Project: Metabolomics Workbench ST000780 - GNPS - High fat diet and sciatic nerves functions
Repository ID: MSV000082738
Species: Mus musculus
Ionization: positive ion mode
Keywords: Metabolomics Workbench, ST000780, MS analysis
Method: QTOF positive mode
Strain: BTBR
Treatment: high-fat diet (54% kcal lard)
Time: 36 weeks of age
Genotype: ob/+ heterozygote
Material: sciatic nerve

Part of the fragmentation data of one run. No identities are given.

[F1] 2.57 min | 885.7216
{"data": [[603.467, 100.0], [321.207, 59.6], [603.287, 8.0], [764.429, 6.4], [339.228, 6.0], [571.820, 4.5], [825.513, 4.0], [541.237, 3.3], [603.507, 2.3]]}

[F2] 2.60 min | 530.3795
{"data": [[530.376, 100.0], [471.310, 35.4], [487.282, 14.4], [470.256, 11.3], [335.229, 10.7], [336.226, 7.2], [427.283, 6.7], [367.331, 5.0], [341.308, 4.8], [195.033, 4.5]]}

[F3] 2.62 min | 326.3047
{"data": [[326.309, 100.0], [62.063, 12.1], [309.276, 9.4], [308.293, 7.6], [247.243, 3.3], [135.118, 2.6], [265.254, 2.3], [69.075, 2.0], [83.085, 1.9], [309.218, 1.8]]}

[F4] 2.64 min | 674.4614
{"data": [[674.463, 100.0], [545.307, 72.8], [527.297, 46.8], [323.185, 40.3], [489.248, 34.8], [601.370, 32.0], [267.123, 30.6], [415.172, 30.4], [471.236, 27.0], [433.185, 24.9]]}

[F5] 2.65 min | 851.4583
{"data": [[195.036, 100.0], [851.456, 52.1], [214.251, 16.3], [215.125, 12.2], [659.275, 7.1], [215.003, 4.1], [637.293, 3.5]]}

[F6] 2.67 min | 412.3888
{"data": [[412.390, 100.0], [59.063, 58.5], [353.269, 36.7], [100.113, 29.1], [232.987, 11.5], [292.999, 10.2], [352.034, 6.8], [217.011, 6.3], [371.163, 5.9], [149.026, 4.4]]}

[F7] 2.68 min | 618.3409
{"data": [[618.343, 100.0], [531.274, 69.4], [119.085, 14.5], [88.076, 9.4], [397.195, 9.0], [411.182, 7.1], [263.128, 6.9], [133.067, 1.9], [267.122, 1.7]]}

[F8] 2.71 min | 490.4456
{"data": [[430.255, 100.0], [296.198, 42.9], [295.196, 30.7], [490.444, 22.8], [370.234, 11.0], [429.241, 9.5], [314.206, 8.8], [100.113, 7.7], [429.274, 3.4], [310.216, 3.0]]}

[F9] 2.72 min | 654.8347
{"data": [[637.304, 100.0], [581.242, 63.9], [638.309, 30.1], [525.180, 18.9], [582.246, 10.7], [337.024, 6.6], [393.086, 6.1], [469.116, 3.9]]}

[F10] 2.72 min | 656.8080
{"data": [[639.311, 100.0], [583.247, 45.5], [637.304, 15.6], [582.244, 11.2], [527.185, 8.7], [581.241, 7.5], [640.316, 7.0], [656.817, 4.8], [526.180, 4.7], [338.028, 3.2]]}

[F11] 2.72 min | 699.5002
{"data": [[699.505, 100.0], [639.313, 62.8], [295.195, 49.0], [625.473, 43.3], [369.236, 41.7], [639.484, 31.4], [607.462, 25.3], [387.246, 25.0], [583.257, 13.4], [638.311, 11.2]]}

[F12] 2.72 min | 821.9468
{"data": [[659.285, 100.0], [637.301, 83.0], [581.239, 19.0], [654.332, 18.0], [656.807, 14.3], [638.303, 3.6], [525.175, 2.3], [660.296, 2.2]]}
